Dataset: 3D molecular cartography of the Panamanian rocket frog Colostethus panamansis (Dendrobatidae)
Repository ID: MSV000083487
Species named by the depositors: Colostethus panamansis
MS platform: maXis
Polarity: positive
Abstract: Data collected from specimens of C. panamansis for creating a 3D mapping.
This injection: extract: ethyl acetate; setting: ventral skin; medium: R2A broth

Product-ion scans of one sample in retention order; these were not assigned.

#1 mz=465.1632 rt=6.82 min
S [25-100%]: 150.058; 171.075; 219.081; 265.084
M [5-25%]: 104.052; 133.032; 151.063; 154.047; 172.083; 217.082; 220.083; 229.048; 247.066; 300.142

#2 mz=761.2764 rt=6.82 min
S [25-100%]: 186.075; 265.086; 276.107
M [5-25%]: 126.056; 138.053; 150.059; 168.066; 204.082; 266.083; 267.082; 277.107; 287.063; 303.034; 567.106

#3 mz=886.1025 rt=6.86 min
S [25-100%]: 219.080; 265.085
M [5-25%]: 150.058; 171.077; 266.089; 622.030
W [0-5%]: 133.029; 247.069

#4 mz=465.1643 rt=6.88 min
S [25-100%]: 104.053; 133.031; 150.057; 171.077; 217.081; 219.078; 265.084
M [5-25%]: 144.064; 154.051; 220.080; 223.072; 266.085; 267.086; 286.105

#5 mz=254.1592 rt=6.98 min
S [25-100%]: 195.113
M [5-25%]: 125.070; 167.118; 194.127; 196.116

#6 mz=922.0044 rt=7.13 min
S [25-100%]: 922.015
M [5-25%]: 265.087; 348.080; 365.187; 368.163; 379.126; 519.170; 746.785
W [0-5%]: 155.078; 195.121; 275.157; 349.081; 500.047; 804.878

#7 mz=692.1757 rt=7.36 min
S [25-100%]: 166.086; 622.032
M [5-25%]: 120.079; 149.053; 167.090; 539.988; 623.035
W [0-5%]: 269.110; 299.092; 392.046; 393.969; 496.201; 640.246; 646.254

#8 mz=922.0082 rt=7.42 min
S [25-100%]: 166.087; 922.003
M [5-25%]: 120.083; 136.062; 229.924; 348.072; 427.970; 468.087; 519.130; 551.863; 622.023; 626.962; 825.545; 889.892

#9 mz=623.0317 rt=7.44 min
S [25-100%]: 477.990; 540.005; 558.016; 623.030
M [5-25%]: 289.944; 331.954; 351.960; 393.969; 413.976; 415.971; 455.987; 457.982; 475.992; 541.008

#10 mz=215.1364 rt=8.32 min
S [25-100%]: 125.071; 158.082; 173.109; 174.108
M [5-25%]: 109.078; 126.069; 133.078; 134.078; 146.095; 153.064; 159.087; 195.080; 196.078; 198.101

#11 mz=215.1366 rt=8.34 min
S [25-100%]: 125.072; 173.107; 198.099
M [5-25%]: 98.075; 99.087; 126.075; 133.073; 139.125; 158.083; 174.107; 183.078; 187.117; 195.077; 213.110

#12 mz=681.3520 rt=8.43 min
S [25-100%]: 129.102; 171.076; 244.130; 456.248; 553.299; 554.302; 681.360
M [5-25%]: 120.079; 268.129; 286.134; 286.172; 341.179; 347.157; 396.186

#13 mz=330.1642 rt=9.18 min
S [25-100%]: 197.129
M [5-25%]: 106.047; 116.070; 130.049; 132.102; 136.061; 138.090; 146.058; 173.066; 183.107; 224.161; 311.167; 312.164; 328.144

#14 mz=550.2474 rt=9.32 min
S [25-100%]: 136.075; 183.111; 197.127; 205.098; 223.109; 229.152; 230.113; 429.209
M [5-25%]: 120.078; 229.079; 244.089; 294.144; 484.182; 550.242

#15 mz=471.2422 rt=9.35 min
S [25-100%]: 122.028; 148.058; 162.021; 164.037; 177.032; 197.126; 211.106; 231.042; 232.045; 265.029
M [5-25%]: 130.052; 211.148; 235.016; 394.076

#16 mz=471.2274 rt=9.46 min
S [25-100%]: 229.155
M [5-25%]: 120.083; 147.056; 162.019; 164.032; 167.080; 183.147; 192.032; 197.125; 211.111; 215.081; 230.156; 282.141; 340.104

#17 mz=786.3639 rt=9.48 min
S [25-100%]: 213.087; 229.154; 284.123
M [5-25%]: 230.158; 300.193; 487.183; 512.269; 558.220
W [0-5%]: 214.088; 247.112; 275.099; 348.073; 488.183; 559.226

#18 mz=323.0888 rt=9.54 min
S [25-100%]: 154.053; 166.053; 200.054
M [5-25%]: 120.081; 125.032; 136.038; 138.056; 144.063; 149.030; 167.062; 171.077; 182.054; 201.060; 217.082

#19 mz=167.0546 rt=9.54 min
S [25-100%]: 133.012; 151.024
M [5-25%]: 97.072; 103.056; 115.001; 120.082; 122.094; 125.069; 134.021; 135.006; 149.043; 152.024; 153.021; 156.994

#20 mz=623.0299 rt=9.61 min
S [25-100%]: 393.968; 477.990; 540.006; 558.018; 623.032
M [5-25%]: 289.943; 331.953; 351.959; 413.975; 415.973; 455.988; 457.986; 475.994; 541.008

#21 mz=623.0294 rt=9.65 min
S [25-100%]: 477.990; 540.006; 623.030
M [5-25%]: 331.951; 351.958; 393.970; 413.978; 415.973; 455.986; 475.993; 541.011; 558.015
W [0-5%]: 289.941; 457.983

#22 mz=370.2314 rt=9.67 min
S [25-100%]: 229.156
M [5-25%]: 114.091; 133.028; 183.149; 196.030; 197.132; 230.158; 239.097; 273.156
W [0-5%]: 140.066; 181.095; 237.123; 241.140; 368.146

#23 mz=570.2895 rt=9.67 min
S [25-100%]: 263.138; 295.164; 360.190
M [5-25%]: 182.078; 183.112; 195.113; 196.097; 225.121; 264.141; 296.163; 308.161; 361.195
W [0-5%]: 126.053; 167.116

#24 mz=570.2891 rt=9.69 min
S [25-100%]: 263.138; 360.191
M [5-25%]: 126.055; 166.086; 183.113; 195.111; 225.122; 264.142; 295.163; 308.160; 361.195
W [0-5%]: 136.072; 211.106; 301.117

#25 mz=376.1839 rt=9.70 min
S [25-100%]: 120.082; 135.079; 183.113
M [5-25%]: 103.056; 131.051; 136.062; 142.004; 147.083; 149.068; 155.116; 203.124; 209.114; 211.104; 219.078

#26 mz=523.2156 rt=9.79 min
S [25-100%]: 130.063; 159.090; 188.069; 189.073; 201.102; 205.096
M [5-25%]: 120.079; 170.061; 184.072; 187.087; 202.103; 229.098; 231.112; 247.109

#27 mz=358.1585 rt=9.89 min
S [25-100%]: 197.128
M [5-25%]: 116.033; 120.080; 129.065; 130.052; 134.045; 136.076; 141.067; 177.103; 193.135; 198.131; 212.054; 250.071; 256.061

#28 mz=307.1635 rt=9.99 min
S [25-100%]: 120.080
M [5-25%]: 114.089; 119.062; 131.046; 153.090; 163.114; 164.081; 166.085; 180.044; 193.088; 234.074; 261.080; 263.082; 291.122

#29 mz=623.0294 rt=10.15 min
S [25-100%]: 477.989; 540.006; 558.015; 623.032
M [5-25%]: 289.943; 311.946; 331.953; 351.959; 393.970; 413.978; 415.973; 455.987; 475.994; 541.011

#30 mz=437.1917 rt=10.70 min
S [25-100%]: 437.191
M [5-25%]: 98.097; 103.054; 107.081; 120.088; 136.073; 137.061; 165.004; 222.154; 229.158; 275.068; 347.114; 390.197; 391.179

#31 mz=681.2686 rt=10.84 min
S [25-100%]: 681.272
M [5-25%]: 315.135; 545.272; 589.250; 591.273; 593.283; 635.262; 678.302; 678.456; 679.464
W [0-5%]: 227.072; 337.237; 353.039; 678.371

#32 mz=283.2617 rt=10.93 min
S [25-100%]: 224.094; 267.112
M [5-25%]: 107.087; 121.099; 153.070; 209.071; 225.089; 237.099; 238.105; 239.086; 239.119; 240.094; 241.094; 268.113

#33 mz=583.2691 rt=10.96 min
S [25-100%]: 583.272
M [5-25%]: 151.076; 269.133; 293.229; 315.133; 321.182; 329.160; 330.059; 335.168; 337.237; 359.095; 375.096; 414.137; 558.020

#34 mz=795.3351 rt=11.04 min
S [25-100%]: 795.346
M [5-25%]: 189.076; 343.129; 379.245; 479.188; 511.178; 705.346; 749.331
W [0-5%]: 178.006; 295.139; 345.069; 352.194; 389.024; 713.279

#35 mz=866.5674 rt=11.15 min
S [25-100%]: 563.500; 564.506
M [5-25%]: 152.072; 188.089; 206.102; 220.038; 239.232; 250.058; 330.062; 563.691; 565.513; 577.524
W [0-5%]: 585.174; 606.230

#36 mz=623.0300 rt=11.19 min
S [25-100%]: 477.987; 540.005; 558.015; 623.032
M [5-25%]: 289.942; 290.926; 331.953; 351.963; 393.969; 413.975; 415.975; 455.986; 475.995; 541.008

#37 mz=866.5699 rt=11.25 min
S [25-100%]: 563.502; 564.513
M [5-25%]: 131.031; 188.091; 250.045; 268.058; 287.068; 385.066; 565.500; 782.541
W [0-5%]: 304.076; 313.109; 509.189; 830.553

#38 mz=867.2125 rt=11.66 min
S [25-100%]: 554.008; 563.504; 564.512
M [5-25%]: 103.076; 147.100; 220.037; 555.012; 565.512; 867.224
W [0-5%]: 154.023; 304.074; 556.028; 686.116; 783.547

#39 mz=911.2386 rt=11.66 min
S [25-100%]: 554.004; 911.240
M [5-25%]: 132.066; 138.909; 147.102; 167.062; 252.133; 484.812; 554.988; 555.020; 589.511; 604.545; 642.070; 909.396

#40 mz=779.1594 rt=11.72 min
S [25-100%]: 554.008
M [5-25%]: 147.099; 184.073; 237.098; 299.255; 355.326; 357.060; 361.025; 555.014; 556.004; 686.080; 686.133; 777.528; 779.159

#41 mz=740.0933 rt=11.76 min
S [25-100%]: 242.132; 740.098
M [5-25%]: 111.046; 125.057; 138.087; 155.070; 164.004; 202.084; 554.012; 585.490; 597.483; 598.288; 603.537; 737.492

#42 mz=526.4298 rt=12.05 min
S [25-100%]: 133.085; 523.598; 524.604
M [5-25%]: 147.118; 177.113; 227.195; 268.085; 270.304; 281.237; 321.243; 327.214; 328.205; 424.229; 524.498

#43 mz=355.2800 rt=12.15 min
S [25-100%]: 355.282
M [5-25%]: 103.074; 107.088; 109.098; 126.054; 156.070; 159.097; 175.090; 181.070; 183.043; 192.148; 268.110; 275.263; 353.268

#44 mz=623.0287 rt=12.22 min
S [25-100%]: 477.989; 540.006; 558.014; 623.032
M [5-25%]: 289.943; 331.953; 351.960; 393.972; 413.978; 415.972; 455.987; 457.982; 475.996; 541.011

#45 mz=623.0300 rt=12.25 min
S [25-100%]: 477.991; 540.006; 558.018; 623.032
M [5-25%]: 289.941; 331.957; 351.962; 373.962; 393.971; 413.973; 415.975; 455.988; 475.995; 541.009

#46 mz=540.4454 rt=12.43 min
S [25-100%]: 282.280; 283.284
M [5-25%]: 133.087; 146.059; 175.013; 177.111; 183.007; 209.139; 281.291; 299.306; 300.309; 327.204; 461.272; 462.281

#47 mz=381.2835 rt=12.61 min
S [25-100%]: 336.228; 340.356; 381.288
M [5-25%]: 100.049; 126.090; 150.092; 158.147; 225.158; 234.119; 263.142; 267.165; 279.171; 291.170; 341.367

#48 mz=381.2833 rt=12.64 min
S [25-100%]: 340.357; 341.354; 381.287
M [5-25%]: 112.074; 126.091; 225.158; 234.109; 263.173; 291.167; 336.224
W [0-5%]: 151.094; 236.129; 279.128; 337.232

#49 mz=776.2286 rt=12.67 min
S [25-100%]: 223.063; 285.010; 299.062; 355.069; 356.067; 359.029; 371.100; 429.087
M [5-25%]: 281.054; 300.056; 357.071; 361.026; 373.075; 374.079

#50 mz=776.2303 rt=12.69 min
S [25-100%]: 299.062; 355.068; 359.029
M [5-25%]: 223.066; 225.041; 285.004; 341.017; 356.068; 357.067; 360.028; 371.101; 372.107; 429.103; 445.118

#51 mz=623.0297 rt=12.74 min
S [25-100%]: 455.986; 477.987; 540.005; 558.016; 623.033
M [5-25%]: 287.947; 311.949; 331.948; 351.964; 393.973; 413.979; 415.972; 475.995; 541.009

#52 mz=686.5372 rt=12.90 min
S [25-100%]: 167.058; 221.139; 223.066; 225.040; 281.049; 285.009; 293.128; 297.128; 355.063; 357.072; 359.036; 372.112; 429.100; 547.482

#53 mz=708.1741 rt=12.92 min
S [25-100%]: 225.059; 299.063; 300.062; 301.061; 355.068; 356.073; 357.061; 360.030; 361.022; 373.106; 374.097; 431.088; 432.087; 708.172

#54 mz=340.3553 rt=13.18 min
S [25-100%]: 340.360
M [5-25%]: 102.101; 109.101; 113.062; 128.066; 136.081; 163.148; 185.069; 193.079; 210.112; 253.107; 280.159; 293.184; 298.168

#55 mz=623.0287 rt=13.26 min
S [25-100%]: 393.969; 413.977; 477.982; 540.006; 623.027
M [5-25%]: 291.937; 311.946; 331.955; 351.956; 415.970; 455.989; 475.993; 541.012; 558.014

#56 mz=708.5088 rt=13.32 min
S [25-100%]: 495.265; 551.326; 552.323; 607.389; 608.382; 663.451; 664.464
M [5-25%]: 439.198; 495.329; 496.263; 553.323; 564.504; 705.500; 708.510

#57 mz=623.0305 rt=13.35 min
S [25-100%]: 477.992; 540.006; 623.031
M [5-25%]: 289.946; 331.953; 333.949; 351.960; 393.965; 413.985; 415.974; 455.986; 475.993; 540.997; 558.015

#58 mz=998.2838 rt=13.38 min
S [25-100%]: 299.061; 355.070; 356.072; 359.029; 371.099; 429.086
M [5-25%]: 223.062; 281.049; 300.061; 357.064; 372.099; 373.092; 430.086; 445.121

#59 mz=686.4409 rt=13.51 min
S [25-100%]: 686.436
M [5-25%]: 223.054; 265.253; 397.213; 423.243; 547.483; 683.297; 683.513
W [0-5%]: 218.988; 227.123; 243.057; 478.988; 485.032; 683.364

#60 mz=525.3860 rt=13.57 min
S [25-100%]: 299.195; 300.200
M [5-25%]: 140.049; 141.100; 151.114; 271.170; 351.153; 374.077; 381.134; 469.193; 485.038; 522.609; 523.589; 525.392

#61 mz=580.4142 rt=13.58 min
S [25-100%]: 580.417
M [5-25%]: 123.046; 174.984; 218.102; 271.162; 281.299; 282.270; 299.195; 317.166; 341.128; 380.242; 509.460; 525.388; 578.648

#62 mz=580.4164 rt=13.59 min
S [25-100%]: 580.420
M [5-25%]: 137.131; 139.915; 273.130; 287.143; 299.196; 311.257; 380.228; 381.251; 401.214; 525.401; 562.409; 577.373; 578.659

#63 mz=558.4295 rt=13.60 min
S [25-100%]: 209.184; 299.191; 322.238; 340.246; 341.256; 359.268
M [5-25%]: 97.033; 135.117; 163.143; 172.980; 209.058; 224.110; 323.220; 409.036

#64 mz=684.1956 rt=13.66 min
S [25-100%]: 225.042; 239.095; 299.065; 359.030; 429.092; 430.089
M [5-25%]: 167.056; 341.017; 355.072; 356.063; 360.036; 431.090; 495.275; 681.271

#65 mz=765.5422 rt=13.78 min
S [25-100%]: 765.546
M [5-25%]: 119.088; 124.915; 139.012; 139.073; 173.122; 218.130; 241.065; 243.067; 255.233; 405.266; 577.486; 707.455; 727.458

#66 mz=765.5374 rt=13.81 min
S [25-100%]: 765.543
M [5-25%]: 101.072; 233.180; 405.263
W [0-5%]: 133.083; 148.120; 155.002; 249.133; 323.148; 325.158; 487.119; 661.430; 692.507; 734.523

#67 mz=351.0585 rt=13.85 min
S [25-100%]: 194.022; 333.058
M [5-25%]: 178.086; 201.021; 219.998; 232.133; 241.052; 251.138; 264.044; 271.169; 275.009; 306.133; 349.187; 351.058

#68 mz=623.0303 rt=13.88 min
S [25-100%]: 393.973; 477.989; 540.017; 558.030
M [5-25%]: 269.932; 352.002; 371.980; 413.947; 413.989; 415.975; 416.999; 455.966; 476.002; 620.540

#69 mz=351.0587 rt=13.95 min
S [25-100%]: 194.023
M [5-25%]: 95.122; 104.991; 169.060; 195.035; 201.021; 202.025; 219.150; 220.015; 237.110; 263.029; 294.219; 333.058; 351.058

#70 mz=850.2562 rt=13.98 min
S [25-100%]: 355.068; 356.071; 359.031; 360.027
M [5-25%]: 223.061; 225.039; 281.053; 285.021; 299.057; 357.068; 371.102; 429.093; 445.119; 815.531

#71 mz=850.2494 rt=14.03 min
S [25-100%]: 223.062; 299.062; 355.068; 356.073; 357.063; 359.026; 371.101
M [5-25%]: 167.056; 285.014; 297.085; 360.028; 372.100; 373.087; 429.078

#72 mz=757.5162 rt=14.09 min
S [25-100%]: 757.515
M [5-25%]: 162.973; 204.025; 226.946; 233.174; 298.009; 350.010; 373.044; 420.890; 441.031; 505.357; 564.906; 713.489; 755.440

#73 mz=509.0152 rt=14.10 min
S [25-100%]: 373.039
M [5-25%]: 176.068; 184.979; 192.155; 216.918; 223.003; 241.937; 242.936; 294.979; 311.041; 371.160; 374.045; 375.041; 377.274

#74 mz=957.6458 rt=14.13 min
S [25-100%]: 957.647
M [5-25%]: 226.952; 645.340
W [0-5%]: 158.013; 216.924; 299.256; 301.116; 317.080; 352.911; 370.344; 373.050; 535.018; 546.101; 598.080

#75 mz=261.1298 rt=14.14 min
S [25-100%]: 261.130
M [5-25%]: 177.149; 186.048; 245.151; 259.115
W [0-5%]: 121.960; 154.070; 161.097; 180.155; 206.146; 217.135; 219.189; 247.302

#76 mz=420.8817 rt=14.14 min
S [25-100%]: 158.963; 216.921; 226.951
M [5-25%]: 173.088; 184.980; 216.759; 217.080; 218.917; 238.058; 294.073; 309.027; 321.146; 375.232; 403.080

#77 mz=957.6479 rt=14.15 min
S [25-100%]: 957.648
M [5-25%]: 216.920; 226.950
W [0-5%]: 218.919; 227.954; 352.891; 362.929; 373.043; 377.244; 410.858; 420.895; 478.847; 645.337; 646.356

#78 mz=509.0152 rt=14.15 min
S [25-100%]: 355.031; 373.041
M [5-25%]: 102.069; 184.976; 226.951; 244.938; 270.012; 309.218; 313.994; 374.047; 375.029; 441.035
W [0-5%]: 251.115; 311.043

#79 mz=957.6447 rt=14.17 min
S [25-100%]: 957.646
M [5-25%]: 226.951; 645.351
W [0-5%]: 98.918; 251.026; 299.262; 300.258; 362.931; 412.862; 420.891; 430.915; 646.344; 715.411; 716.436

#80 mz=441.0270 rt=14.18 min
S [25-100%]: 373.042
M [5-25%]: 130.966; 177.001; 184.978; 194.020; 270.013; 274.015; 276.021; 288.025; 304.970; 311.042; 314.009; 355.031; 374.049

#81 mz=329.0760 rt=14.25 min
S [25-100%]: 172.038; 180.025; 198.038; 329.074
M [5-25%]: 156.024; 175.143; 199.044; 231.135; 275.888; 282.172; 287.069; 288.059; 327.176
W [0-5%]: 311.062

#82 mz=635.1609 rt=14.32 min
S [25-100%]: 198.036; 329.077
M [5-25%]: 172.041; 180.027; 287.068; 330.080; 331.076; 373.039

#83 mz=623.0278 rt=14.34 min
S [25-100%]: 477.991; 540.008; 558.018; 623.032
M [5-25%]: 204.971; 331.956; 351.956; 393.969; 413.975; 415.969; 455.989; 475.992; 541.004
W [0-5%]: 559.009

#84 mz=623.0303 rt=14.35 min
S [25-100%]: 393.972; 477.991; 540.007; 558.015; 623.029
M [5-25%]: 125.991; 287.950; 331.953; 351.959; 413.979; 415.974; 455.983; 475.994; 541.007

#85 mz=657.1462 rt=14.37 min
S [25-100%]: 194.021; 351.060
M [5-25%]: 180.026; 195.023; 198.032; 202.007; 274.015; 291.031; 329.077; 333.055; 334.053; 352.059; 353.057; 491.255

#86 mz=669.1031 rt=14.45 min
S [25-100%]: 273.022; 275.019; 319.025; 321.018; 622.025
M [5-25%]: 205.998; 229.998; 274.017; 320.017; 329.077; 348.010; 363.025; 398.022; 623.030

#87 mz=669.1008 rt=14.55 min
S [25-100%]: 273.021; 275.020; 319.022; 320.032; 321.023; 363.010; 622.026
M [5-25%]: 274.023; 317.030; 349.018; 360.014; 365.009; 494.597; 623.024

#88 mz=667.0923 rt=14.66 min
S [25-100%]: 273.021; 319.030; 622.025
M [5-25%]: 217.007; 235.022; 271.020; 275.015; 315.008; 318.034; 321.021; 329.075; 350.020; 350.138; 623.038

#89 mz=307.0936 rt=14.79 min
S [25-100%]: 104.052; 133.032; 150.059; 154.047; 171.077
M [5-25%]: 99.007; 102.054; 116.036; 125.107; 130.050; 134.035; 158.046; 200.055; 217.080

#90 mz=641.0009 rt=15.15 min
S [25-100%]: 152.060; 153.058; 347.889; 383.760; 420.130; 423.751; 467.974; 501.595; 505.079; 550.977; 552.693; 593.085; 602.024; 638.199

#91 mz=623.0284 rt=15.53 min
S [25-100%]: 477.988; 540.006; 558.016; 623.032
M [5-25%]: 289.944; 331.953; 351.960; 393.970; 413.975; 415.973; 455.986; 457.982; 475.994; 541.008
